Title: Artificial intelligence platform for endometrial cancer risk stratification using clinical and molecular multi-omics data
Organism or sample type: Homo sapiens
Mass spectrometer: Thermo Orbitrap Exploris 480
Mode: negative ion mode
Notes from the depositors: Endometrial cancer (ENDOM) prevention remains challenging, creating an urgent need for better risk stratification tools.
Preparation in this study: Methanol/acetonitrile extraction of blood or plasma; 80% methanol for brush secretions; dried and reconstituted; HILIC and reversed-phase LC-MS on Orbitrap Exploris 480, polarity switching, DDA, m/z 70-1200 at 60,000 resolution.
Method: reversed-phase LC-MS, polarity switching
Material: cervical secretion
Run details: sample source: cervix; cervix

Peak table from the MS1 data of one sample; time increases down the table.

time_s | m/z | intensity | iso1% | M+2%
42 | 197.940 | 6.1e5 | - | -
42 | 102.957 | 5.5e5 | - | -
42 | 463.886 | 5.2e5 | - | -
43 | 181.072 | 3.3e6 | - | -
43 | 271.004 | 3.2e6 | 14 | -
43 | 214.049 | 2.6e6 | - | -
43 | 265.048 | 2.3e6 | - | -
43 | 178.007 | 2.0e6 | - | -
43 | 119.947 | 9.0e5 | - | -
43 | 244.167 | 4.4e5 | - | -
43 | 344.018 | 4.4e5 | - | -
44 | 242.080 | 2.6e6 | - | -
44 | 113.024 | 1.9e6 | - | -
44 | 161.046 | 1.9e6 | - | -
44 | 286.060 | 1.9e6 | - | -
44 | 279.026 | 1.8e6 | - | -
44 | 127.051 | 1.3e6 | - | -
44 | 315.024 | 1.2e6 | - | -
44 | 97.029 | 5.8e5 | - | -
44 | 232.047 | 4.6e5 | - | -
44 | 168.043 | 4.6e5 | - | -
44 | 446.877 | 4.5e5 | - | -
44 | 100.040 | 4.1e5 | - | -
44 | 466.124 | 2.8e6 | - | -
44 | 131.083 | 2.6e6 | - | -
44 | 174.088 | 1.9e6 | - | -
44 | 131.046 | 1.7e6 | - | -
44 | 209.067 | 1.7e6 | - | -
44 | 341.904 | 1.5e6 | - | -
44 | 343.901 | 1.5e6 | - | -
44 | 341.109 | 1.3e6 | - | -
44 | 293.042 | 1.2e6 | - | -
44 | 159.078 | 1.1e6 | - | -
44 | 448.113 | 1.1e6 | - | -
44 | 217.048 | 1.1e6 | - | -
44 | 239.925 | 1.0e6 | - | -
44 | 401.859 | 8.7e5 | - | -
44 | 372.983 | 7.7e5 | - | -
44 | 316.080 | 7.1e5 | - | -
44 | 359.875 | 6.7e5 | - | -
44 | 357.878 | 6.6e5 | - | -
44 | 140.986 | 6.2e5 | - | -
44 | 345.898 | 5.8e5 | - | -
44 | 269.929 | 5.6e5 | - | -
44 | 164.039 | 5.3e5 | - | -
44 | 445.053 | 5.2e5 | - | -
44 | 359.045 | 5.0e5 | - | -
44 | 444.879 | 4.8e5 | - | -
44 | 337.064 | 3.7e5 | - | -
45 | 383.119 | 3.6e6 | 16 | -
45 | 357.839 | 3.0e6 | - | -
45 | 283.945 | 2.8e6 | - | -
45 | 227.984 | 2.3e6 | - | -
45 | 355.842 | 2.2e6 | - | -
45 | 628.176 | 1.9e6 | 26 | -
45 | 359.836 | 1.7e6 | - | -
45 | 206.001 | 1.7e6 | - | -
45 | 285.942 | 1.7e6 | - | -
45 | 299.880 | 1.5e6 | - | -
45 | 435.044 | 1.4e6 | - | -
45 | 297.883 | 1.4e6 | - | -
45 | 185.022 | 1.3e6 | - | -
45 | 404.104 | 1.2e6 | - | -
45 | 241.960 | 1.2e6 | - | -
45 | 140.012 | 1.2e6 | - | -
45 | 371.816 | 1.0e6 | - | -
45 | 437.041 | 1.0e6 | - | -
45 | 161.009 | 9.2e5 | - | -
45 | 130.062 | 9.0e5 | - | -
45 | 182.057 | 8.8e5 | - | -
45 | 219.098 | 8.5e5 | - | -
45 | 418.112 | 8.3e5 | - | -
45 | 417.794 | 8.3e5 | - | -
45 | 549.686 | 7.4e5 | - | -
45 | 473.756 | 6.9e5 | - | -
45 | 610.166 | 6.7e5 | - | -
45 | 503.162 | 6.5e5 | - | -
45 | 246.109 | 6.5e5 | - | -
45 | 301.916 | 6.4e5 | - | -
45 | 301.877 | 6.4e5 | - | -
45 | 475.753 | 6.3e5 | - | -
45 | 399.862 | 6.2e5 | - | -
45 | 489.730 | 6.2e5 | - | -
45 | 433.768 | 5.9e5 | - | -
45 | 241.922 | 5.8e5 | - | -
45 | 491.727 | 5.8e5 | - | -
45 | 417.833 | 5.6e5 | - | -
45 | 190.018 | 5.3e5 | - | -
45 | 415.836 | 5.0e5 | - | -
45 | 232.094 | 4.7e5 | - | -
45 | 471.759 | 4.6e5 | - | -
45 | 651.626 | 4.5e5 | - | -
45 | 649.628 | 4.4e5 | - | -
45 | 313.857 | 4.4e5 | - | -
45 | 292.072 | 4.3e5 | - | -
45 | 216.099 | 3.8e5 | - | -
45 | 517.777 | 3.7e5 | - | -
45 | 679.580 | 3.7e5 | - | -
45 | 165.040 | 2.1e6 | - | -
45 | 337.077 | 1.9e6 | 19 | -
45 | 286.070 | 1.7e6 | - | -
45 | 578.562 | 1.6e6 | - | -
45 | 415.798 | 1.4e6 | - | -
45 | 288.769 | 1.3e6 | - | -
45 | 516.609 | 1.2e6 | - | -
45 | 230.115 | 1.2e6 | - | -
45 | 560.591 | 1.2e6 | - | -
45 | 373.813 | 1.2e6 | - | -
45 | 247.093 | 1.2e6 | - | -
45 | 655.055 | 1.1e6 | - | -
45 | 149.046 | 1.0e6 | - | -
45 | 657.053 | 9.7e5 | - | -
45 | 413.800 | 9.6e5 | - | -
45 | 613.070 | 9.3e5 | - | -
45 | 189.989 | 9.3e5 | - | -
45 | 386.715 | 9.3e5 | - | -
45 | 665.602 | 9.2e5 | - | -
45 | 615.068 | 8.9e5 | - | -
45 | 790.229 | 8.9e5 | - | -
45 | 533.711 | 7.6e5 | - | -
45 | 330.753 | 7.3e5 | - | -
45 | 547.689 | 7.2e5 | - | -
45 | 564.585 | 7.1e5 | - | -
45 | 531.715 | 7.0e5 | - | -
45 | 601.093 | 6.9e5 | - | -
45 | 189.088 | 6.9e5 | - | -
45 | 431.771 | 6.8e5 | - | -
45 | 464.642 | 6.5e5 | - | -
45 | 456.653 | 6.3e5 | - | -
45 | 388.712 | 6.3e5 | - | -
45 | 607.644 | 6.2e5 | - | -
45 | 609.641 | 6.0e5 | - | -
45 | 197.970 | 6.0e5 | - | -
45 | 478.619 | 5.9e5 | - | -
45 | 261.062 | 5.7e5 | - | -
45 | 429.774 | 5.5e5 | - | -
45 | 191.056 | 5.2e5 | - | -
45 | 589.673 | 5.1e5 | - | -
45 | 202.083 | 5.1e5 | - | -
45 | 425.130 | 4.9e5 | - | -
45 | 636.521 | 4.8e5 | - | -
45 | 288.067 | 4.8e5 | - | -
45 | 498.638 | 4.5e5 | - | -
45 | 398.694 | 3.6e5 | - | -
45 | 683.573 | 3.3e5 | - | -
46 | 258.075 | 3.1e6 | - | -
46 | 282.778 | 3.0e6 | - | -
46 | 275.054 | 3.0e6 | - | -
46 | 150.887 | 2.7e6 | - | -
46 | 152.884 | 2.7e6 | - | -
46 | 326.759 | 2.4e6 | - | -
46 | 110.899 | 2.2e6 | - | -
46 | 460.648 | 2.1e6 | - | -
46 | 518.606 | 2.1e6 | - | -
46 | 576.565 | 2.0e6 | - | -
46 | 458.650 | 1.9e6 | - | -
46 | 328.757 | 1.9e6 | - | -
46 | 158.847 | 1.7e6 | - | -
46 | 105.019 | 1.6e6 | - | -
46 | 201.035 | 1.6e6 | - | -
46 | 502.632 | 1.6e6 | - | -
46 | 500.635 | 1.5e6 | - | -
46 | 112.040 | 1.4e6 | - | -
46 | 462.645 | 1.4e6 | - | -
46 | 77.911 | 1.4e6 | - | -
46 | 442.677 | 1.3e6 | - | -
46 | 446.671 | 1.3e6 | - | -
46 | 562.588 | 1.2e6 | - | -
46 | 520.604 | 1.2e6 | - | -
46 | 177.040 | 1.2e6 | - | -
46 | 545.172 | 1.2e6 | - | -
46 | 324.762 | 1.1e6 | - | -
46 | 594.536 | 1.1e6 | - | -
46 | 534.580 | 1.1e6 | - | -
46 | 574.568 | 1.1e6 | - | -
46 | 504.629 | 1.0e6 | - | -
46 | 342.733 | 1.0e6 | - | -
46 | 580.559 | 1.0e6 | - | -
46 | 344.730 | 9.9e5 | - | -
46 | 144.067 | 9.7e5 | - | -
46 | 665.214 | 9.5e5 | - | -
46 | 775.124 | 9.2e5 | - | -
46 | 819.105 | 9.0e5 | - | -
46 | 558.594 | 8.9e5 | - | -
46 | 817.108 | 8.9e5 | - | -
46 | 532.583 | 8.6e5 | - | -
46 | 400.692 | 8.5e5 | - | -
46 | 522.601 | 8.5e5 | - | -
46 | 154.881 | 8.4e5 | - | -
46 | 596.533 | 8.3e5 | - | -
46 | 75.009 | 8.3e5 | - | -
46 | 476.622 | 8.2e5 | - | -
46 | 290.088 | 8.1e5 | - | -
46 | 474.624 | 8.1e5 | - | -
46 | 222.098 | 7.7e5 | - | -
46 | 590.542 | 7.4e5 | - | -
46 | 347.075 | 7.3e5 | - | -
46 | 277.051 | 7.1e5 | - | -
46 | 340.736 | 7.1e5 | - | -
46 | 375.810 | 7.1e5 | - | -
46 | 777.122 | 6.6e5 | - | -
46 | 132.886 | 6.5e5 | - | -
46 | 440.680 | 6.2e5 | - | -
46 | 605.647 | 6.1e5 | - | -
46 | 591.670 | 6.0e5 | - | -
46 | 110.976 | 5.9e5 | - | -
46 | 667.599 | 5.7e5 | - | -
46 | 663.605 | 5.5e5 | - | -
46 | 274.792 | 5.5e5 | - | -
46 | 810.395 | 5.5e5 | - | -
46 | 506.627 | 5.4e5 | - | -
46 | 243.957 | 5.3e5 | - | -
46 | 404.686 | 5.0e5 | - | -
46 | 608.513 | 4.9e5 | - | -
46 | 514.612 | 4.4e5 | - | -
46 | 112.896 | 4.4e5 | - | -
46 | 361.832 | 4.3e5 | - | -
46 | 610.510 | 4.3e5 | - | -
46 | 346.728 | 4.3e5 | - | -
46 | 418.663 | 4.2e5 | - | -
46 | 260.089 | 4.0e5 | - | -
46 | 341.999 | 3.9e5 | - | -
46 | 634.523 | 3.8e5 | - | -
46 | 259.105 | 3.7e5 | - | -
46 | 157.037 | 3.7e5 | - | -
46 | 828.367 | 3.6e5 | - | -
46 | 621.620 | 3.6e5 | - | -
46 | 551.682 | 3.5e5 | - | -
46 | 472.627 | 3.5e5 | - | -
46 | 480.615 | 3.4e5 | - | -
46 | 358.707 | 3.3e5 | - | -
47 | 444.674 | 1.8e6 | - | -
47 | 921.202 | 1.5e6 | 42 | 65
47 | 130.889 | 1.3e6 | - | -
47 | 592.538 | 1.2e6 | - | -
47 | 125.018 | 1.1e6 | - | -
47 | 275.078 | 1.1e6 | - | -
47 | 384.718 | 9.1e5 | - | -
47 | 152.996 | 8.1e5 | - | -
47 | 300.749 | 8.0e5 | - | -
47 | 536.578 | 7.5e5 | - | -
47 | 302.746 | 6.0e5 | - | -
47 | 256.130 | 5.5e5 | - | -
47 | 298.752 | 5.5e5 | - | -
47 | 425.080 | 5.3e5 | - | -
47 | 877.062 | 5.1e5 | - | -
47 | 241.012 | 4.2e5 | - | -
47 | 315.854 | 4.1e5 | - | -
47 | 303.002 | 3.8e5 | - | -
47 | 538.574 | 3.6e5 | - | -
47 | 111.009 | 3.6e6 | - | -
47 | 208.986 | 3.1e6 | - | -
47 | 129.019 | 2.9e6 | - | -
47 | 210.983 | 1.1e6 | - | -
47 | 402.689 | 7.9e5 | - | -
47 | 171.077 | 6.3e5 | - | -
47 | 102.020 | 3.5e5 | - | -
48 | 1025.295 | 3.2e6 | 40 | 56
48 | 231.098 | 3.1e6 | - | -
48 | 233.078 | 1.6e6 | - | -
48 | 85.029 | 1.2e6 | - | -
48 | 80.917 | 1.1e6 | - | -
48 | 119.035 | 1.0e6 | - | -
48 | 312.921 | 8.1e5 | - | -
48 | 217.930 | 5.3e5 | - | -
48 | 366.057 | 5.3e5 | - | -
49 | 183.016 | 3.4e6 | - | -
49 | 361.091 | 2.2e6 | - | -
49 | 692.186 | 2.0e6 | - | -
49 | 693.185 | 1.6e6 | - | -
49 | 177.845 | 1.1e6 | - | -
49 | 773.212 | 1.1e6 | 65 | -
49 | 1187.348 | 1.1e6 | - | -
49 | 179.842 | 1.1e6 | - | -
49 | 203.067 | 9.7e5 | - | -
49 | 173.057 | 7.9e5 | - | -
49 | 314.883 | 7.9e5 | - | -
49 | 316.880 | 6.0e5 | - | -
49 | 215.104 | 3.6e6 | - | -
49 | 301.152 | 9.4e5 | - | -
49 | 258.182 | 8.7e5 | - | -
49 | 242.114 | 7.4e5 | - | -
49 | 245.067 | 7.3e5 | - | -
49 | 203.799 | 6.8e5 | - | -
49 | 854.238 | 6.4e5 | 97 | -
49 | 363.089 | 6.1e5 | - | -
50 | 174.041 | 3.6e6 | - | -
50 | 224.980 | 3.5e6 | - | -
50 | 173.093 | 3.4e6 | - | -
50 | 125.873 | 3.4e6 | - | -
50 | 244.130 | 3.1e6 | - | -
50 | 612.147 | 3.0e6 | - | -
50 | 215.886 | 2.8e6 | - | -
50 | 274.104 | 2.4e6 | - | -
50 | 187.072 | 2.3e6 | - | -
50 | 159.860 | 2.0e6 | - | -
50 | 101.024 | 2.0e6 | - | -
50 | 909.904 | 1.8e6 | - | -
50 | 188.056 | 1.7e6 | - | -
50 | 111.020 | 1.7e6 | - | -
50 | 196.028 | 1.6e6 | - | -
50 | 116.035 | 1.6e6 | - | -
50 | 185.994 | 1.6e6 | - | -
50 | 366.994 | 1.5e6 | - | -
50 | 185.057 | 1.5e6 | - | -
50 | 201.088 | 1.5e6 | - | -
50 | 115.004 | 1.4e6 | - | -
50 | 613.141 | 1.4e6 | - | -
50 | 226.976 | 1.3e6 | - | -
50 | 145.014 | 1.3e6 | - | -
50 | 306.076 | 1.3e6 | - | -
50 | 238.025 | 1.2e6 | - | -
50 | 855.236 | 1.2e6 | 82 | -
50 | 362.051 | 1.2e6 | - | -
50 | 345.178 | 1.1e6 | - | -
50 | 404.014 | 1.1e6 | - | -
50 | 720.060 | 9.3e5 | - | -
50 | 729.953 | 8.9e5 | - | -
50 | 187.991 | 8.8e5 | - | -
50 | 199.072 | 8.2e5 | - | -
50 | 229.083 | 7.8e5 | - | -
50 | 634.129 | 7.5e5 | - | -
50 | 275.088 | 6.9e5 | - | -
50 | 175.072 | 6.4e5 | - | -
50 | 300.049 | 5.9e5 | - | -
50 | 98.025 | 4.0e5 | - | -
51 | 323.028 | 3.7e6 | - | -
51 | 191.020 | 3.6e6 | - | -
51 | 157.863 | 2.3e6 | - | -
51 | 215.140 | 2.1e6 | - | -
51 | 913.807 | 2.1e6 | - | -
51 | 655.108 | 1.9e6 | - | -
51 | 260.023 | 1.9e6 | - | -
51 | 130.051 | 1.7e6 | - | -
51 | 347.039 | 1.5e6 | - | -
51 | 218.067 | 1.5e6 | - | -
51 | 95.317 | 1.2e6 | - | -
51 | 359.157 | 1.1e6 | - | -
51 | 161.046 | 9.4e5 | - | -
51 | 288.156 | 8.3e5 | - | -
51 | 256.094 | 7.9e5 | - | -
51 | 169.899 | 7.2e5 | - | -
51 | 95.207 | 7.2e5 | - | -
51 | 331.162 | 6.6e5 | - | -
51 | 368.992 | 6.4e5 | - | -
51 | 587.126 | 6.0e5 | - | -
51 | 217.883 | 4.7e5 | - | -
51 | 277.861 | 3.6e6 | - | -
51 | 279.858 | 2.9e6 | - | -
51 | 241.884 | 2.6e6 | - | -
51 | 882.868 | 2.4e6 | 22 | -
51 | 256.915 | 1.9e6 | - | -
51 | 915.804 | 1.5e6 | - | -
51 | 243.881 | 1.5e6 | - | -
51 | 264.016 | 1.2e6 | - | -
51 | 131.091 | 1.1e6 | - | -
51 | 274.141 | 8.3e5 | - | -
51 | 122.894 | 4.4e5 | - | -
52 | 257.028 | 2.8e6 | - | -
52 | 176.975 | 2.8e6 | - | -
52 | 254.918 | 2.3e6 | - | -
52 | 198.957 | 2.1e6 | - | -
52 | 229.033 | 1.7e6 | - | -
52 | 312.877 | 1.4e6 | - | -
52 | 270.892 | 6.9e5 | - | -
52 | 160.837 | 3.3e5 | - | -
53 | 282.778 | 1.6e6 | - | -
53 | 190.943 | 8.0e5 | - | -
53 | 160.007 | 7.4e5 | - | -
53 | 289.093 | 6.5e5 | - | -
53 | 288.769 | 6.4e5 | - | -
53 | 333.059 | 5.3e5 | - | -
53 | 373.812 | 4.6e5 | - | -
53 | 534.580 | 4.3e5 | - | -
53 | 315.024 | 3.7e5 | - | -
53 | 328.756 | 1.0e6 | - | -
53 | 213.124 | 9.1e5 | - | -
53 | 259.083 | 6.8e5 | - | -
53 | 241.960 | 6.8e5 | - | -
53 | 576.565 | 6.7e5 | - | -
53 | 502.632 | 5.8e5 | - | -
53 | 344.731 | 5.3e5 | - | -
53 | 343.901 | 4.8e5 | - | -
53 | 135.895 | 4.4e5 | - | -
53 | 402.689 | 4.3e5 | - | -
53 | 225.088 | 4.1e5 | - | -
53 | 266.004 | 3.9e5 | - | -
53 | 94.927 | 3.9e5 | - | -
53 | 532.584 | 3.4e5 | - | -
53 | 275.053 | 3.3e5 | - | -
53 | 350.786 | 3.2e5 | - | -
54 | 326.759 | 1.2e6 | - | -
54 | 234.869 | 7.7e5 | - | -
54 | 342.733 | 7.4e5 | - | -
54 | 444.673 | 7.2e5 | - | -
54 | 324.762 | 6.8e5 | - | -
54 | 458.650 | 6.1e5 | - | -
54 | 518.606 | 6.0e5 | - | -
54 | 352.783 | 4.5e5 | - | -
54 | 386.715 | 4.1e5 | - | -
